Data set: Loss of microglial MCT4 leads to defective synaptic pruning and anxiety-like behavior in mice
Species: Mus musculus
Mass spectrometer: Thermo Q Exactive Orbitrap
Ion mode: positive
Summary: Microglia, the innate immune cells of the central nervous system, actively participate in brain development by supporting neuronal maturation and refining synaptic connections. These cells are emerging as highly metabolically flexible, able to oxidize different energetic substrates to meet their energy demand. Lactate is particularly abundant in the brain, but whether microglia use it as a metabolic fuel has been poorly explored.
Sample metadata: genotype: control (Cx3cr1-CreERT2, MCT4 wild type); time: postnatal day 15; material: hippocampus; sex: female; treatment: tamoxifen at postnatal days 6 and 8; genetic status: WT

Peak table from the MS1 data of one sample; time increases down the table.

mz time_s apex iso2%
163.940 2 2.9e4 -
323.932 3 2.9e4 -
143.963 3 2.7e4 -
90.008 4 1.1e5 -
109.516 4 2.7e4 -
119.957 4 2.3e4 -
98.961 4 3.2e4 -
211.132 4 3.1e4 -
100.024 4 3.0e4 -
226.016 4 2.7e4 -
183.982 5 4.4e4 -
195.099 5 3.7e4 -
189.980 5 3.3e4 -
136.076 5 3.2e4 -
195.122 5 2.9e4 -
115.964 5 2.2e5 -
211.968 5 3.2e4 -
154.985 6 1.1e5 -
154.984 6 9.8e4 -
239.905 6 4.5e4 -
225.915 6 4.4e4 -
167.006 6 3.9e4 -
388.844 6 3.9e4 -
223.963 6 3.4e4 -
103.956 6 2.6e4 -
126.990 6 9.9e4 -
159.966 6 7.7e4 -
111.023 6 4.1e4 -
434.852 6 4.1e4 -
353.834 6 3.7e4 -
151.112 6 3.2e4 -
354.875 6 3.2e4 -
290.913 6 3.1e4 -
109.065 6 3.0e4 -
90.008 6 1.2e5 -
371.036 6 3.2e4 -
323.888 6 3.2e4 -
265.903 6 2.9e4 -
227.164 6 2.8e4 -
125.964 6 2.7e4 -
242.873 6 2.4e4 -
112.956 7 3.1e4 -
107.529 7 3.7e4 -
154.486 7 3.3e4 -
275.889 7 3.3e4 -
274.901 7 3.1e4 -
131.979 7 2.9e4 -
294.000 7 2.8e4 -
115.968 7 2.8e4 -
126.990 7 1.0e5 -
182.977 7 8.4e4 -
168.010 7 4.2e4 -
329.918 7 4.1e4 -
197.154 7 4.0e4 -
327.881 7 3.7e4 -
356.909 7 3.5e4 -
401.874 7 3.3e4 -
167.020 7 3.3e4 -
167.982 7 3.1e4 -
184.990 7 3.0e4 -
196.961 7 2.7e4 -
245.945 8 3.8e4 -
444.807 8 3.2e4 -
141.989 8 3.0e4 -
129.959 8 2.2e4 -
269.284 8 3.0e4 -
129.066 9 3.3e4 -
150.996 9 2.4e4 -
98.060 10 2.5e4 -
288.891 10 3.8e4 -
275.938 10 2.7e4 -
151.938 10 2.6e4 -
115.964 11 1.9e5 -
125.082 11 2.6e4 -
126.990 11 1.1e5 -
113.968 11 7.1e4 -
292.925 11 3.6e4 -
193.122 11 3.3e4 -
187.134 11 3.1e4 -
124.059 11 2.9e4 -
227.164 11 2.4e4 -
111.044 11 2.3e4 -
88.525 11 3.8e4 -
113.007 11 2.9e4 -
110.016 12 8.1e4 -
102.030 12 6.0e4 -
142.991 12 2.4e4 -
151.112 12 2.4e4 -
90.008 12 1.2e5 -
159.966 12 8.2e4 -
130.509 12 4.6e4 -
138.991 12 3.8e4 -
434.852 12 3.7e4 -
101.509 12 3.6e4 -
269.284 12 3.0e4 -
371.036 12 3.9e4 -
87.092 12 3.3e4 -
135.117 12 3.2e4 -
103.037 13 4.5e4 -
107.529 13 3.2e4 -
183.985 13 1.0e5 -
70.514 13 4.3e4 -
189.980 13 3.2e4 -
294.000 13 3.0e4 -
158.081 13 2.8e4 -
89.071 13 2.5e4 -
115.964 13 2.2e5 -
154.999 13 4.6e4 -
182.996 13 4.3e4 -
372.882 13 4.3e4 -
227.010 13 3.7e4 -
173.079 13 3.5e4 -
217.999 13 3.4e4 -
109.065 13 3.2e4 -
138.986 13 3.0e4 -
131.979 13 2.6e4 -
90.008 14 1.1e5 -
113.968 14 7.1e4 -
111.522 14 5.1e4 -
90.529 14 5.1e4 -
136.953 14 2.7e4 -
168.010 14 3.6e4 -
203.994 14 3.6e4 -
151.983 14 2.8e4 -
88.503 15 3.0e4 -
73.532 15 2.9e4 -
122.060 15 2.6e4 -
98.071 16 3.8e4 -
162.034 16 3.4e4 -
323.888 16 3.2e4 -
125.082 16 3.1e4 -
126.990 16 1.0e5 -
154.984 16 8.7e4 -
181.015 16 3.7e4 -
99.514 16 5.8e4 -
167.982 16 3.9e4 -
226.016 16 3.3e4 -
173.079 16 2.8e4 -
158.154 16 2.7e4 -
315.880 17 4.2e4 -
184.990 17 3.5e4 -
122.097 17 3.3e4 -
197.154 17 3.1e4 -
292.925 17 3.0e4 -
288.891 17 3.4e4 -
234.170 17 2.9e4 -
302.897 18 4.2e4 -
214.917 18 3.9e4 -
136.076 18 3.5e4 -
401.874 18 3.4e4 -
167.020 18 3.1e4 -
182.977 18 8.1e4 -
154.984 18 8.0e4 -
159.966 18 7.8e4 -
113.968 18 7.3e4 -
87.092 18 4.0e4 -
87.055 18 3.4e4 -
88.525 18 2.9e4 -
97.029 18 2.9e4 -
227.164 18 2.8e4 -
225.915 18 4.6e4 -
217.999 18 4.5e4 -
356.909 18 4.0e4 -
107.529 18 3.8e4 -
327.881 18 3.6e4 -
189.980 18 3.3e4 -
227.128 18 3.1e4 -
187.134 18 2.8e4 -
126.990 19 1.0e5 -
135.970 19 3.1e4 -
195.099 20 4.2e4 -
197.154 20 3.7e4 -
141.051 20 3.4e4 -
151.076 20 3.4e4 -
144.066 20 3.3e4 -
154.486 21 3.7e4 -
388.844 21 4.0e4 -
372.882 21 3.8e4 -
153.033 21 3.7e4 -
131.082 21 3.6e4 -
371.036 21 3.5e4 -
111.055 21 3.3e4 -
124.087 21 3.3e4 -
126.028 21 3.3e4 -
142.991 21 3.0e4 -
234.928 21 2.8e4 -
115.964 22 2.1e5 -
138.991 22 3.6e4 -
131.980 22 3.0e4 -
156.994 22 3.0e4 -
88.525 22 3.0e4 -
444.807 22 2.9e4 -
150.996 22 2.7e4 -
90.008 22 1.2e5 -
111.522 22 5.8e4 -
353.834 22 4.4e4 -
125.972 22 3.6e4 -
404.816 22 3.4e4 -
290.913 22 3.2e4 -
69.070 22 3.0e4 -
145.086 22 2.4e4 -
89.008 23 4.6e4 -
227.128 23 4.0e4 -
136.953 23 4.0e4 -
70.514 23 4.4e4 -
113.036 23 4.0e4 -
118.050 24 2.8e4 -
275.889 24 2.4e4 -
198.977 24 2.1e4 -
197.117 24 2.4e4 -
186.930 25 2.9e4 -
85.028 25 2.7e4 -
102.037 25 4.2e4 -
151.076 25 3.2e4 -
159.966 26 8.2e4 -
111.023 26 4.4e4 -
142.991 26 3.3e4 -
130.492 26 3.1e4 -
151.112 26 2.7e4 -
97.029 26 2.6e4 -
236.957 26 2.5e4 -
154.984 26 9.6e4 -
211.133 26 3.7e4 -
246.862 26 2.9e4 -
171.138 26 2.8e4 -
434.852 27 4.3e4 -
158.012 27 4.2e4 -
101.509 27 3.7e4 -
181.015 27 3.6e4 -
353.834 27 3.6e4 -
275.938 27 3.2e4 -
234.927 27 3.1e4 -
98.060 27 2.9e4 -
182.962 27 2.9e4 -
182.977 27 8.6e4 -
307.891 27 3.7e4 -
94.546 27 3.6e4 -
87.092 27 3.5e4 -
135.970 27 3.1e4 -
187.964 27 3.0e4 -
122.097 27 4.6e4 -
245.945 27 3.9e4 -
269.921 27 3.7e4 -
444.807 27 3.7e4 -
212.000 27 3.5e4 -
183.982 27 3.2e4 -
138.055 28 2.6e4 -
184.990 28 4.0e4 -
115.968 28 3.7e4 -
168.010 28 3.5e4 -
217.999 28 3.2e4 -
401.874 28 3.2e4 -
87.055 28 2.7e4 -
126.990 29 1.0e5 -
102.037 29 7.6e4 -
350.892 29 5.0e4 -
167.020 29 3.6e4 -
154.486 29 3.3e4 -
182.978 29 7.1e4 -
189.980 29 3.0e4 -
113.960 30 9.7e4 -
154.984 30 8.5e4 -
102.030 30 6.1e4 -
126.990 30 8.1e4 -
220.891 30 5.0e4 -
211.968 30 4.5e4 -
172.997 30 4.1e4 -
199.076 30 3.7e4 -
154.999 30 3.6e4 -
173.078 30 3.6e4 -
356.909 30 3.6e4 -
98.961 30 3.0e4 -
131.082 30 2.7e4 -
129.066 30 2.7e4 -
195.122 30 2.6e4 -
165.091 30 2.8e4 -
151.112 30 2.5e4 -
100.033 31 1.9e5 -
77.001 31 2.7e4 -
112.956 31 3.8e4 -
83.038 31 3.5e4 -
162.034 31 3.4e4 -
135.117 31 2.8e4 -
292.925 31 2.6e4 -
113.968 31 8.8e4 -
113.036 32 4.0e4 -
145.086 32 3.6e4 -
209.154 32 3.1e4 -
130.509 32 2.8e4 -
158.013 32 2.8e4 -
131.970 32 2.3e4 -
109.065 32 3.2e4 -
234.170 32 3.1e4 -
111.081 32 3.1e4 -
272.919 32 3.1e4 -
87.055 32 2.9e4 -
153.128 32 3.4e4 -
226.016 32 2.8e4 -
103.037 33 3.3e4 -
305.900 33 1.1e5 -
154.984 33 1.0e5 -
182.977 33 9.6e4 -
213.983 33 5.3e4 -
239.905 33 4.9e4 -
286.855 33 4.8e4 -
329.918 33 4.0e4 -
404.816 33 4.0e4 -
168.010 33 3.4e4 -
444.807 33 3.4e4 -
391.284 33 3.2e4 -
151.938 33 3.1e4 -
151.112 33 2.8e4 -
130.978 34 7.5e4 -
93.602 34 7.2e4 -
90.529 34 6.2e4 -
85.089 34 6.1e4 -
274.914 34 4.2e4 -
211.169 34 3.2e4 -
113.007 34 3.2e4 -
214.917 34 3.1e4 -
98.014 34 4.4e5 -
153.994 34 2.3e5 -
89.008 34 9.2e4 -
102.115 34 7.4e4 -
250.954 34 3.0e4 -
208.087 34 3.8e5 -
90.008 34 1.7e5 -
210.085 34 1.7e5 -
65.073 34 8.5e4 -
160.181 34 7.1e4 -
265.145 34 6.3e4 -
184.990 34 4.3e4 -
232.961 34 4.2e4 -
274.901 34 3.9e4 -
327.881 34 3.6e4 -
171.138 34 2.9e4 -
112.112 35 1.9e5 -
147.163 35 6.1e4 -
246.862 35 4.1e4 -
154.997 35 1.0e5 -
202.228 35 1.0e5 -
182.978 35 1.0e5 -
285.893 35 7.2e4 -
141.953 35 4.9e4 -
181.015 35 4.8e4 -
141.965 35 4.4e4 -
118.035 36 5.5e5 -
241.999 36 5.5e5 -
101.025 36 4.8e5 -
74.531 36 3.8e5 -
115.964 36 3.4e5 -
165.051 36 3.0e5 -
142.052 36 2.8e5 -
111.010 36 2.7e5 -
244.947 36 2.0e5 -
149.598 36 2.0e5 -
204.957 36 1.7e5 -
74.034 36 1.7e5 -
105.003 36 1.7e5 -
280.993 36 1.6e5 -
142.035 36 1.5e5 -
120.033 36 1.3e5 -
299.964 36 1.3e5 -
179.991 36 1.0e5 -
119.036 36 9.8e4 -
298.188 36 8.6e4 -
194.060 36 8.6e4 -
155.502 36 7.6e4 -
156.014 36 7.5e4 -
157.046 36 6.9e4 -
232.923 36 6.3e4 -
126.595 36 6.2e4 -
98.961 36 4.8e4 -
159.102 36 4.8e4 -
101.509 36 4.4e4 -
74.032 36 3.6e5 -
103.050 36 3.2e5 -
273.949 36 3.1e5 -
95.546 36 3.1e5 -
114.558 36 3.1e5 -
203.007 36 3.1e5 -
272.942 36 2.7e5 -
239.966 36 2.3e5 -
207.986 36 2.1e5 -
109.076 36 1.9e5 -
323.926 36 1.5e5 -
282.899 36 1.5e5 -
257.977 36 1.5e5 -
86.993 36 1.1e5 -
71.530 36 9.2e4 -
180.062 36 8.9e4 -
111.023 36 6.4e4 -
266.927 36 5.8e4 -
373.875 36 5.5e4 -
90.009 36 1.6e5 -
90.507 36 1.4e5 -
177.996 36 1.2e5 -
183.985 36 1.2e5 -
159.149 36 8.6e4 -
192.976 36 8.3e4 -
